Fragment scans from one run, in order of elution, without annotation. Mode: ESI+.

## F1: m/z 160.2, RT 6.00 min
Peak|Mass|norm. int.
1|129.9|1.000
2|130.9|0.941
3|131.9|0.689
4|132.9|0.297
5|91.8|0.223
6|141.9|0.127
7|67.7|0.061
8|98.8|0.046
9|119.9|0.041
10|117.9|0.037

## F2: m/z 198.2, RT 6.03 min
Peak|Mass|norm. int.
1|182.9|1.000
2|169.9|0.424
3|183.9|0.343
4|179.9|0.207
5|180.9|0.148
6|170.9|0.138
7|157.9|0.103
8|168.9|0.099
9|181.9|0.061
10|136.9|0.061

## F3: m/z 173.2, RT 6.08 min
Peak|Mass|norm. int.
1|145.9|1.000
2|154.8|0.254
3|144.9|0.114
4|143.9|0.092
5|155.8|0.044
6|131.8|0.038
7|128.0|0.034
8|98.8|0.033
9|112.9|0.032

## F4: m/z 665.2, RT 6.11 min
Peak|Mass|norm. int.
1|564.1|1.000
2|565.1|0.320
3|520.1|0.197
4|563.1|0.162
5|647.2|0.118
6|646.2|0.079
7|523.4|0.077
8|605.1|0.068
9|542.1|0.058
10|645.3|0.058

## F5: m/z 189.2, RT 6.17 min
Peak|Mass|norm. int.
1|145.9|1.000
2|170.9|0.728
3|159.9|0.574
4|169.9|0.266
5|160.9|0.237
6|131.9|0.203
7|147.0|0.190
8|141.9|0.187
9|171.9|0.162
10|162.9|0.145

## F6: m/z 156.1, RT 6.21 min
Peak|Mass|norm. int.
1|109.9|1.000
2|111.8|0.785
3|128.9|0.627
4|137.8|0.208
5|98.8|0.176
6|138.8|0.154
7|136.8|0.120
8|128.0|0.120
9|127.0|0.119
10|96.9|0.089

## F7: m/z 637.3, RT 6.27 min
Peak|Mass|norm. int.
1|536.0|1.000
2|345.2|0.447
3|593.4|0.407
4|537.1|0.399
5|299.1|0.172
6|317.2|0.157
7|594.5|0.137
8|619.3|0.106
9|327.2|0.100
10|575.4|0.078

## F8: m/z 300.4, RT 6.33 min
Peak|Mass|norm. int.
1|282.2|1.000
2|271.0|0.330
3|283.2|0.315
4|273.1|0.246
5|158.9|0.228
6|285.9|0.199
7|172.0|0.190
8|291.9|0.139
9|272.1|0.134
10|290.3|0.124

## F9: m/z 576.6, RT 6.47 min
Peak|Mass|norm. int.
1|265.2|1.000
2|237.1|0.657
3|321.2|0.501
4|501.4|0.359
5|247.1|0.244
6|293.1|0.155
7|502.5|0.139
8|266.2|0.130
9|219.1|0.128
10|558.1|0.108

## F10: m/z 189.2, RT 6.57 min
Peak|Mass|norm. int.
1|145.9|1.000
2|170.9|0.970
3|159.9|0.702
4|160.9|0.413
5|170.0|0.262
6|131.9|0.255
7|146.8|0.248
8|162.9|0.220
9|171.9|0.182
10|128.9|0.170

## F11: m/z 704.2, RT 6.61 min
Peak|Mass|norm. int.
1|563.4|1.000
2|685.2|0.146
3|686.2|0.138
4|687.2|0.128
5|674.3|0.113
6|556.3|0.088
7|684.2|0.086
8|643.9|0.079
9|561.4|0.078
10|672.7|0.075

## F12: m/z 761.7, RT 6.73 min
Peak|Mass|norm. int.
1|730.4|1.000
2|740.9|0.972
3|743.2|0.856
4|701.2|0.675
5|742.4|0.659
6|731.2|0.552
7|746.3|0.524
8|700.5|0.520
9|724.6|0.417
10|744.0|0.412

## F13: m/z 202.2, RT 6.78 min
Peak|Mass|norm. int.
1|183.9|1.000
2|184.9|0.703
3|183.0|0.666
4|185.9|0.615
5|173.9|0.595
6|172.9|0.520
7|159.9|0.432
8|145.9|0.382
9|192.8|0.364
10|174.9|0.342

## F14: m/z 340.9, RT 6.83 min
Peak|Mass|norm. int.
1|323.1|1.000
2|324.2|0.905
3|322.1|0.424
4|331.9|0.392
5|330.9|0.345
6|312.0|0.259
7|280.9|0.255
8|313.0|0.229
9|295.0|0.228
10|325.1|0.227

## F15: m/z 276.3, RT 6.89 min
Peak|Mass|norm. int.
1|174.9|1.000
2|258.0|0.196
3|177.9|0.131
4|175.9|0.087
5|188.0|0.074
6|259.0|0.070
7|266.8|0.068
8|248.0|0.039
9|249.0|0.036
10|174.0|0.035

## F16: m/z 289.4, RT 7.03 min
Peak|Mass|norm. int.
1|161.9|1.000
2|270.1|0.441
3|159.0|0.375
4|174.9|0.330
5|171.9|0.168
6|271.1|0.128
7|143.9|0.125
8|162.9|0.112
9|159.9|0.070
10|176.0|0.057

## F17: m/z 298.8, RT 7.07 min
Peak|Mass|norm. int.
1|282.2|1.000
2|171.9|0.896
3|281.0|0.662
4|271.0|0.627
5|159.0|0.500
6|280.0|0.485
7|288.8|0.375
8|289.8|0.343
9|186.0|0.219
10|159.9|0.217

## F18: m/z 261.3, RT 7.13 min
Peak|Mass|norm. int.
1|161.9|1.000
2|175.0|0.752
3|242.9|0.408
4|159.0|0.325
5|200.8|0.239
6|242.1|0.172
7|230.9|0.172
8|202.9|0.169
9|175.9|0.138
10|239.8|0.130

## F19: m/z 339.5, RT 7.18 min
Peak|Mass|norm. int.
1|322.2|1.000
2|321.0|0.723
3|323.2|0.371
4|330.9|0.321
5|329.4|0.297
6|278.9|0.247
7|309.9|0.203
8|330.1|0.197
9|265.2|0.189
10|319.9|0.176

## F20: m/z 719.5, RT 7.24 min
Peak|Mass|norm. int.
1|577.5|1.000
2|578.4|0.415
3|576.5|0.263
4|700.7|0.042
5|699.6|0.038
6|563.4|0.034
7|659.0|0.033
8|575.5|0.031
9|689.4|0.026
10|698.2|0.025

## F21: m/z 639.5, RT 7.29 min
Peak|Mass|norm. int.
1|595.4|1.000
2|537.1|0.613
3|347.1|0.501
4|345.2|0.495
5|594.3|0.492
6|621.4|0.358
7|538.1|0.341
8|327.2|0.300
9|596.4|0.299
10|346.2|0.256

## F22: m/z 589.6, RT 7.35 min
Peak|Mass|norm. int.
1|571.2|1.000
2|559.3|0.827
3|558.5|0.719
4|482.8|0.702
5|529.0|0.687
6|572.2|0.479
7|543.1|0.464
8|579.3|0.449
9|265.2|0.422
10|569.9|0.422

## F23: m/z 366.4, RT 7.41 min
Peak|Mass|norm. int.
1|202.9|1.000
2|305.0|0.692
3|347.1|0.539
4|184.9|0.277
5|348.0|0.097
6|335.1|0.088
7|306.0|0.085
8|203.9|0.078
9|307.1|0.043
10|275.0|0.036

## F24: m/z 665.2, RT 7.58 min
Peak|Mass|norm. int.
1|564.1|1.000
2|565.1|0.324
3|520.2|0.205
4|563.1|0.154
5|521.1|0.057
6|647.3|0.054
7|646.2|0.046
8|487.1|0.040
9|519.2|0.040
10|605.1|0.039

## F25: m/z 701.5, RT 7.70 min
Peak|Mass|norm. int.
1|555.3|1.000
2|409.3|0.436
3|684.2|0.312
4|503.2|0.271
5|556.3|0.264
6|315.1|0.136
7|641.1|0.115
8|531.2|0.106
9|682.0|0.095
10|554.3|0.089

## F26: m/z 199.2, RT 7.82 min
Peak|Mass|norm. int.
1|182.9|1.000
2|180.9|0.437
3|169.9|0.434
4|184.0|0.412
5|170.9|0.264
6|158.9|0.240
7|181.9|0.200
8|157.9|0.181
9|180.0|0.135
10|184.9|0.134

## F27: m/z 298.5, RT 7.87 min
Peak|Mass|norm. int.
1|172.0|1.000
2|282.2|0.401
3|281.0|0.308
4|158.9|0.282
5|280.0|0.234
6|271.1|0.221
7|159.9|0.213
8|186.0|0.211
9|173.0|0.170
10|289.4|0.150

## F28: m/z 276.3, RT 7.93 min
Peak|Mass|norm. int.
1|174.9|1.000
2|258.0|0.176
3|177.9|0.144
4|188.0|0.076
5|175.9|0.073
6|258.9|0.052
7|266.8|0.041
8|248.0|0.040
9|174.0|0.036
10|189.1|0.033

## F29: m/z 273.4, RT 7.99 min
Peak|Mass|norm. int.
1|158.9|1.000
2|172.0|0.335
3|254.9|0.232
4|159.9|0.219
5|263.8|0.188
6|263.0|0.188
7|191.0|0.174
8|161.9|0.161
9|174.9|0.112
10|256.0|0.110

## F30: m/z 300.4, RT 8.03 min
Peak|Mass|norm. int.
1|282.2|1.000
2|158.9|0.519
3|172.0|0.359
4|283.1|0.339
5|271.1|0.307
6|286.0|0.272
7|273.0|0.211
8|173.0|0.210
9|159.9|0.189
10|272.1|0.188

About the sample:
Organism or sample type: Pseudomonas aeruginosa
MS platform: LTQ FT
Material: microbial culture
Method: flow-probe liquid microjunction sampling, LTQ FT, MS1
Dataset: 40 Microbial Strains Worldwide Real-Time Metabolomics Using Flow-Probe Raw Thermo Files
